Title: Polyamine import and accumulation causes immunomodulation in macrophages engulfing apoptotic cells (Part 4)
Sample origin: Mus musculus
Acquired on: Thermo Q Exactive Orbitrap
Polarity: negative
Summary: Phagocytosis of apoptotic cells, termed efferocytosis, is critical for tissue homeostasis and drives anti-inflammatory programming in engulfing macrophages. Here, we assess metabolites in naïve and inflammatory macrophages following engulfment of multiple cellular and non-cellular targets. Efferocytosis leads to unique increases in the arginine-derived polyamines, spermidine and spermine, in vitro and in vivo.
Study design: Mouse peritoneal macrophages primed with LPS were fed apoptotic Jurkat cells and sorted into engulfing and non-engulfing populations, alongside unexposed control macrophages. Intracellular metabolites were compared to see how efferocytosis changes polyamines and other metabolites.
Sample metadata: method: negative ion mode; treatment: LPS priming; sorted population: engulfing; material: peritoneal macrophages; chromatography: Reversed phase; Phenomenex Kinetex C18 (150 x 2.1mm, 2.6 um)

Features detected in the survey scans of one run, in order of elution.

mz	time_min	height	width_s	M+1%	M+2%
85.998	2.69	1.0e4	3	-	-
114.008	2.69	3.0e4	3	-	-
92.012	2.69	1.8e4	11	-	-
244.083	2.69	1.4e4	10	-	-
166.015	2.69	1.3e4	10	-	-
85.028	2.69	1.3e4	5	-	-
124.039	2.69	1.2e4	5	-	-
229.120	2.69	1.2e4	6	-	-
147.042	2.69	1.0e4	4	-	-
122.046	2.70	1.2e4	2	-	-
173.009	2.70	1.0e4	2	-	-
206.076	2.70	9.2e3	3	-	-
182.056	2.71	1.2e4	11	-	-
192.088	2.71	1.5e4	30	-	-
241.217	2.72	6.4e4	2	-	-
305.248	2.72	5.0e4	2	-	-
92.926	2.72	9.8e3	5	-	-
108.046	2.73	2.7e4	2	-	-
126.066	2.73	1.5e4	10	-	-
106.046	2.74	2.5e4	4	-	-
241.120	2.74	1.7e4	40	-	-
125.009	2.74	1.3e4	4	-	-
246.099	2.74	1.3e4	3	-	-
253.095	2.74	1.2e4	4	-	-
83.021	2.74	3.0e4	24	-	-
116.924	2.74	2.5e4	7	-	-
155.045	2.74	1.4e4	11	-	-
96.027	2.74	1.2e4	2	-	-
137.082	2.74	1.2e4	15	-	-
174.049	2.74	1.1e4	3	-	-
160.934	2.74	9.7e3	2	-	-
131.060	2.75	1.9e4	39	-	-
109.050	2.75	1.2e4	2	-	-
267.111	2.75	9.9e3	3	-	-
162.085	2.76	9.3e3	3	-	-
273.110	2.76	8.9e3	4	-	-
170.071	2.76	1.9e4	13	-	-
267.233	2.76	1.9e4	3	-	-
114.008	2.77	2.4e4	4	-	-
108.046	2.77	2.3e4	2	-	-
221.121	2.78	1.6e4	27	-	-
192.088	2.78	1.4e4	3	-	-
114.029	2.78	1.1e4	6	-	-
235.073	2.78	9.5e3	2	-	-
174.085	2.78	1.1e4	7	-	-
96.044	2.79	1.5e4	42	-	-
108.046	2.80	2.7e4	4	-	-
269.115	2.80	1.3e4	3	-	-
204.088	2.80	4.4e4	83	-	-
160.038	2.80	1.3e4	10	-	-
534.408	2.80	1.1e4	7	-	-
331.264	2.81	5.0e4	2	-	-
226.092	2.81	1.3e4	7	-	-
259.094	2.81	1.0e4	3	-	-
92.012	2.81	1.9e4	8	-	-
220.083	2.82	1.4e4	38	-	-
114.008	2.83	4.4e4	6	-	-
150.049	2.83	1.7e4	15	-	-
242.104	2.83	1.2e4	3	-	-
99.007	2.83	1.1e4	6	-	-
150.041	2.83	9.9e3	3	-	-
73.028	2.83	1.5e4	14	-	-
147.006	2.83	1.5e4	6	-	-
144.065	2.83	1.2e4	3	-	-
154.040	2.84	1.7e4	22	-	-
214.084	2.84	1.2e4	3	-	-
105.027	2.84	1.1e4	6	-	-
235.073	2.85	1.8e4	15	-	-
270.110	2.85	1.6e4	22	-	-
136.033	2.85	1.4e4	7	-	-
253.120	2.86	1.3e4	10	-	-
122.023	2.86	1.3e4	3	-	-
219.088	2.87	1.3e4	2	-	-
159.041	2.87	1.0e4	4	-	-
174.077	2.87	9.2e4	91	-	-
106.045	2.87	2.9e4	5	-	-
519.389	2.87	1.7e4	6	-	-
167.056	2.87	1.6e4	10	-	-
179.093	2.87	1.6e4	8	-	-
305.126	2.87	1.5e4	2	-	-
362.285	2.87	1.5e4	8	-	-
202.109	2.87	1.5e4	16	-	-
116.932	2.88	2.1e4	18	-	-
174.049	2.88	1.3e4	3	-	-
171.041	2.88	1.1e4	3	-	-
130.049	2.89	1.1e4	6	-	-
157.122	2.89	1.3e4	4	-	-
114.008	2.90	5.3e4	2	-	-
168.040	2.90	1.7e4	27	-	-
124.003	2.90	1.4e4	5	-	-
144.043	2.91	4.9e4	13	-	-
240.100	2.91	3.8e4	83	-	-
107.032	2.91	3.1e4	9	-	-
192.052	2.91	1.9e4	23	-	-
185.070	2.91	1.8e4	23	-	-
185.065	2.91	1.5e4	9	-	-
249.089	2.91	1.4e4	15	-	-
142.040	2.92	9.0e4	83	-	-
195.067	2.92	1.8e4	26	-	-
101.023	2.92	1.4e4	1	-	-
585.528	2.92	1.3e5	3	45	11
351.220	2.92	4.9e4	3	-	-
106.028	2.92	1.9e4	4	-	-
194.046	2.92	1.6e4	4	-	-
156.065	2.92	1.2e4	5	-	-
301.238	2.93	4.3e4	3	-	-
511.472	2.93	3.6e4	1	-	-
147.042	2.93	1.4e4	5	-	-
91.002	2.93	1.1e4	4	-	-
114.008	2.94	4.4e4	2	-	-
129.044	2.94	2.1e4	79	-	-
212.093	2.94	5.8e4	91	-	-
176.093	2.94	3.0e4	83	-	-
116.931	2.94	2.7e4	10	-	-
253.084	2.94	2.2e4	57	-	-
197.082	2.94	2.2e4	40	-	-
203.068	2.94	2.1e4	46	-	-
241.120	2.94	1.6e4	3	-	-
265.147	2.94	1.5e4	11	-	-
217.072	2.95	1.7e4	3	-	-
139.025	2.95	3.1e4	57	-	-
142.025	2.95	2.3e4	16	-	-
147.055	2.95	2.1e4	39	-	-
254.115	2.95	2.0e4	51	-	-
110.998	2.95	1.6e4	21	-	-
201.052	2.95	1.5e4	14	-	-
152.082	2.95	1.5e4	33	-	-
108.046	2.96	2.8e4	8	-	-
131.024	2.96	1.8e4	19	-	-
178.025	2.96	1.6e4	13	-	-
159.041	2.96	1.4e4	8	-	-
818.591	2.96	1.3e4	2	-	-
265.095	2.96	1.3e4	2	-	-
221.057	2.96	1.2e4	2	-	-
611.543	2.97	2.0e4	2	-	-
278.115	2.97	2.3e4	81	-	-
122.023	2.97	1.6e4	6	-	-
207.088	2.97	1.4e4	3	-	-
214.084	2.97	1.4e4	5	-	-
95.006	2.97	1.2e4	4	-	-
111.038	2.98	1.9e4	46	-	-
362.285	2.98	1.6e4	4	-	-
137.045	2.99	7.8e4	91	-	-
181.051	2.99	2.7e4	64	-	-
162.049	2.99	1.9e4	55	-	-
199.081	2.99	1.9e4	26	-	-
134.011	2.99	1.7e4	9	-	-
190.061	2.99	1.6e4	48	-	-
243.099	2.99	4.1e4	81	-	-
519.390	2.99	2.0e4	12	-	-
188.045	2.99	1.3e4	3	-	-
148.001	3.00	1.3e4	2	-	-
219.088	3.00	1.2e4	3	-	-
114.008	3.00	5.3e4	6	-	-
105.027	3.00	1.7e4	4	-	-
96.044	3.02	1.4e4	8	-	-
115.075	3.02	1.3e4	6	-	-
160.038	3.03	1.9e4	19	-	-
214.036	3.03	1.5e4	5	-	-
146.010	3.03	1.5e4	9	-	-
276.100	3.03	1.3e4	5	-	-
85.028	3.03	1.8e4	9	-	-
195.051	3.03	1.1e4	3	-	-
265.095	3.04	1.7e4	4	-	-
116.923	3.05	2.8e4	6	-	-
142.025	3.05	2.2e4	7	-	-
305.126	3.05	2.0e4	10	-	-
124.003	3.05	1.6e4	9	-	-
187.098	3.05	1.5e4	4	-	-
91.002	3.05	1.4e4	5	-	-
167.056	3.05	1.3e4	5	-	-
167.035	3.05	2.9e4	55	-	-
172.050	3.05	2.6e4	66	-	-
135.042	3.05	2.3e4	53	-	-
101.023	3.05	2.0e4	12	-	-
242.115	3.05	1.4e4	5	-	-
147.055	3.05	1.3e4	2	-	-
99.007	3.05	1.3e4	7	-	-
132.922	3.05	1.2e4	3	-	-
185.070	3.06	1.5e4	7	-	-
256.095	3.07	1.7e4	58	-	-
267.111	3.07	1.6e4	8	-	-
149.022	3.07	1.5e4	6	-	-
249.089	3.07	1.2e4	5	-	-
158.059	3.07	1.2e4	2	-	-
144.043	3.07	4.7e4	15	-	-
144.030	3.07	3.8e4	52	-	-
174.030	3.07	3.4e4	55	-	-
172.025	3.07	3.3e4	25	-	-
133.022	3.07	2.4e4	40	-	-
366.267	3.07	1.8e4	21	-	-
147.043	3.07	1.7e4	5	-	-
180.030	3.07	1.7e4	7	-	-
222.078	3.07	1.7e4	30	-	-
194.046	3.07	1.5e4	5	-	-
67.012	3.07	1.2e4	6	-	-
164.009	3.08	2.6e4	21	-	-
105.027	3.08	1.4e4	6	-	-
883.531	3.08	1.2e4	4	-	-
199.025	3.08	1.1e4	2	-	-
